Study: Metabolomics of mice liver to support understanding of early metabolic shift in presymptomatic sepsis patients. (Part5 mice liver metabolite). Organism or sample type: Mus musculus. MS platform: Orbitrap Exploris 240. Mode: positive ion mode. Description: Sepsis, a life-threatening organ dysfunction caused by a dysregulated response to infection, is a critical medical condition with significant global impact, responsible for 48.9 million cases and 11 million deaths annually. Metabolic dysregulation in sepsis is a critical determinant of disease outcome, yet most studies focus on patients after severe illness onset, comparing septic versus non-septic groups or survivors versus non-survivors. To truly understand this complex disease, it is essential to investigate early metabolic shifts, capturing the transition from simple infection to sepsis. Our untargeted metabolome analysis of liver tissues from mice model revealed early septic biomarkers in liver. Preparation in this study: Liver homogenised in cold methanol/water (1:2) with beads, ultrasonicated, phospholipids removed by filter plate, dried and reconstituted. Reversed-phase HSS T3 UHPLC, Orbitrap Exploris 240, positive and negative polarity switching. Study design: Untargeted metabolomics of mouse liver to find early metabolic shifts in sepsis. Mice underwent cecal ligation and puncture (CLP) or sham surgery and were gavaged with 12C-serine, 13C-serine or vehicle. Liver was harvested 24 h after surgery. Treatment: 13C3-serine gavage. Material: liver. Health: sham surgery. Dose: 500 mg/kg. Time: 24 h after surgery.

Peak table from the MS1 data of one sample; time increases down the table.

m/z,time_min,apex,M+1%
248.168,6.63,5.6e5,-
213.160,6.63,4.8e5,-
773.425,6.63,4.7e5,-
449.642,6.63,4.1e5,-
566.544,6.63,3.8e5,109
517.312,6.63,3.7e5,-
442.255,6.63,3.7e5,-
201.123,6.63,3.1e5,-
755.057,6.63,2.6e5,-
757.418,6.63,2.3e5,-
409.728,6.63,1.7e5,-
803.092,6.63,1.7e5,-
171.101,6.63,1.7e5,-
527.355,6.64,1.4e6,29
377.146,6.64,9.9e5,-
623.842,6.64,8.7e5,45
327.137,6.64,7.1e5,-
623.591,6.64,6.0e5,107
514.797,6.64,4.6e5,-
831.412,6.64,4.1e5,-
800.203,6.64,3.5e5,-
509.285,6.64,3.1e5,-
831.217,6.64,2.9e5,-
612.985,6.64,2.2e5,-
499.275,6.64,2.0e5,-
867.034,6.65,6.6e5,80
607.847,6.65,5.5e5,72
668.874,6.65,4.3e5,84
800.004,6.65,4.0e5,-
799.803,6.65,3.9e5,-
450.237,6.65,3.8e5,-
350.206,6.65,3.4e5,-
596.330,6.65,3.3e5,-
799.603,6.65,3.0e5,-
665.357,6.65,2.5e5,-
799.401,6.65,2.5e5,-
359.229,6.65,1.8e5,-
853.475,6.66,1.7e6,94
559.802,6.66,1.6e6,59
294.145,6.66,1.5e6,-
338.205,6.66,1.4e6,13
316.127,6.66,1.1e6,-
676.361,6.66,1.0e6,103
585.367,6.66,9.8e5,59
318.202,6.66,6.6e5,-
899.467,6.66,5.8e5,86
710.383,6.66,5.7e5,90
598.657,6.66,4.5e5,-
545.773,6.66,3.7e5,-
754.918,6.66,3.6e5,-
450.488,6.66,3.5e5,-
373.245,6.66,3.5e5,-
705.368,6.66,3.5e5,-
570.792,6.66,3.4e5,-
433.740,6.66,2.9e5,-
831.455,6.66,2.8e5,-
569.654,6.66,2.5e5,-
507.774,6.66,2.1e5,-
240.096,6.67,1.6e6,-
577.280,6.67,1.1e6,68
646.884,6.67,1.0e6,-
474.245,6.67,8.3e5,-
308.161,6.67,8.2e5,-
431.592,6.67,6.9e5,-
669.852,6.67,5.9e5,80
604.985,6.67,5.7e5,98
455.245,6.67,5.5e5,-
392.218,6.67,5.1e5,-
611.358,6.67,5.1e5,43
293.153,6.67,4.7e5,-
553.827,6.67,3.9e5,-
657.999,6.67,3.6e5,-
346.197,6.67,3.0e5,-
646.914,6.67,2.4e5,-
463.751,6.68,1.6e6,52
550.284,6.68,1.3e6,-
715.925,6.68,8.9e5,69
741.718,6.68,8.2e5,72
601.356,6.68,7.4e5,75
426.603,6.68,6.5e5,77
534.311,6.68,5.6e5,-
603.333,6.68,4.2e5,-
734.431,6.68,3.9e5,107
477.953,6.68,3.6e5,-
772.407,6.68,3.1e5,-
888.500,6.68,2.7e5,-
394.197,6.68,2.2e5,-
199.126,6.68,2.0e5,-
703.904,6.69,1.7e6,99
845.427,6.69,1.2e6,133
469.606,6.69,1.0e6,75
621.321,6.69,9.8e5,41
662.721,6.69,8.6e5,101
452.044,6.69,8.0e5,-
185.128,6.69,8.0e5,-
375.130,6.69,7.1e5,-
157.133,6.69,6.4e5,-
609.311,6.69,6.2e5,-
451.843,6.69,6.0e5,-
681.033,6.69,6.0e5,-
634.573,6.69,6.0e5,-
609.060,6.69,5.2e5,92
452.244,6.69,5.1e5,-
468.254,6.69,4.4e5,84
199.180,6.69,3.9e5,-
634.321,6.69,3.9e5,123
702.714,6.69,3.1e5,89
787.918,6.69,2.4e5,-
143.107,6.69,2.1e5,-
626.360,6.69,2.1e5,-
643.355,6.70,1.6e6,67
605.336,6.70,1.4e6,61
509.345,6.70,9.6e5,-
226.081,6.70,9.0e5,-
382.177,6.70,7.0e5,-
761.420,6.70,7.0e5,-
701.878,6.70,6.6e5,99
726.408,6.70,4.9e5,-
674.387,6.70,4.1e5,-
201.123,6.70,3.8e5,-
493.955,6.70,3.5e5,-
285.121,6.70,3.2e5,-
726.208,6.70,2.5e5,-
747.937,6.70,2.4e5,-
366.202,6.70,2.0e5,-
295.115,6.72,1.4e6,-
703.430,6.72,9.7e5,-
559.344,6.72,9.5e5,67
297.142,6.72,8.6e5,-
536.798,6.72,7.0e5,69
562.647,6.72,5.1e5,-
469.289,6.72,4.8e5,-
701.375,6.72,4.1e5,-
749.920,6.72,3.2e5,-
627.342,6.72,3.1e5,-
375.203,6.72,3.0e5,-
726.607,6.72,3.0e5,-
754.408,6.72,3.0e5,-
616.325,6.72,2.2e5,-
627.095,6.72,1.6e5,-
269.147,6.73,1.1e6,-
401.276,6.73,8.4e5,-
435.248,6.73,7.4e5,-
723.604,6.73,7.0e5,-
259.105,6.73,6.9e5,-
723.804,6.73,6.8e5,-
724.004,6.73,6.3e5,-
275.113,6.73,5.9e5,-
816.417,6.73,4.6e5,141
186.149,6.73,4.2e5,-
904.504,6.73,4.0e5,-
768.732,6.73,4.0e5,159
612.344,6.73,3.9e5,76
904.253,6.73,3.3e5,-
674.919,6.73,3.3e5,84
513.280,6.73,3.0e5,-
73.065,6.73,2.8e5,-
746.402,6.73,2.6e5,-
315.105,6.73,2.6e5,-
566.307,6.73,1.9e5,-
703.610,6.74,1.5e6,49
937.477,6.74,1.0e6,148
703.358,6.74,9.1e5,124
729.123,6.74,8.4e5,-
971.493,6.74,8.3e5,-
728.871,6.74,7.6e5,56
407.265,6.74,6.9e5,-
971.828,6.74,6.3e5,-
728.622,6.74,5.3e5,-
357.214,6.74,4.8e5,-
694.360,6.74,4.3e5,-
972.162,6.74,4.3e5,-
730.406,6.74,4.2e5,-
649.362,6.74,3.7e5,-
713.423,6.74,3.3e5,-
435.271,6.74,3.0e5,-
626.839,6.74,2.2e5,-
545.292,6.74,2.1e5,-
551.319,6.74,2.1e5,-
561.819,6.75,1.6e6,74
525.298,6.75,1.4e6,60
309.181,6.75,1.4e6,-
263.142,6.75,1.3e6,-
566.810,6.75,1.2e6,60
755.897,6.75,7.7e5,99
243.170,6.75,7.1e5,-
283.126,6.75,6.1e5,-
480.587,6.75,5.7e5,99
340.260,6.75,5.0e5,-
206.154,6.75,4.4e5,-
732.374,6.75,4.3e5,-
302.149,6.75,4.3e5,-
380.218,6.75,3.8e5,-
610.326,6.75,3.7e5,-
408.249,6.75,3.2e5,-
529.279,6.75,3.1e5,77
764.668,6.75,2.9e5,-
123.117,6.75,2.6e5,-
331.163,6.75,2.4e5,-
742.383,6.75,2.2e5,-
